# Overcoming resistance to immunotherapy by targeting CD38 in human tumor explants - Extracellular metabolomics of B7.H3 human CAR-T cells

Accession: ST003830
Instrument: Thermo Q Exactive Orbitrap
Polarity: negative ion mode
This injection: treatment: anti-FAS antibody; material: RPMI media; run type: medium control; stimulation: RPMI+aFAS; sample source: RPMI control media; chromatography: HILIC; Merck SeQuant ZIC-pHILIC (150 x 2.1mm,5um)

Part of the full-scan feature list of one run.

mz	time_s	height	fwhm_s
931.694	1068	3.7e6	23
164.964	1068	3.3e6	33
166.957	1070	3.2e7	37
184.968	1070	2.7e7	37
206.949	1070	2.2e7	34
144.975	1070	1.7e7	29
348.387	1070	8.8e6	28
526.827	1070	7.3e6	24
272.921	1070	6.6e6	32
560.316	1070	3.9e6	22
94.980	1071	1.0e7	5
838.060	1071	4.9e6	22
80.012	1072	1.0e7	22
746.745	1079	2.7e6	8
673.768	1080	4.1e6	8
640.780	1080	3.6e6	8
726.749	1080	3.3e6	9
693.764	1080	2.5e6	9
408.854	1081	1.1e7	9
375.869	1081	8.5e6	9
840.703	1081	4.6e6	7
620.785	1081	3.7e6	9
734.737	1081	3.3e6	7
567.801	1081	2.7e6	9
946.667	1081	2.5e6	8
100.985	1082	4.8e7	9
456.834	1082	1.5e7	10
355.872	1082	1.0e7	9
522.805	1082	9.1e6	10
628.772	1082	7.0e6	9
562.799	1082	6.0e6	9
310.877	1084	3.5e7	12
350.870	1084	3.0e7	11
416.842	1084	3.0e7	10
284.898	1084	4.8e6	12
363.859	1084	4.3e6	8
383.856	1084	2.7e6	7
244.905	1086	4.8e7	14
578.773	1086	3.4e6	9
644.745	1086	3.2e6	8
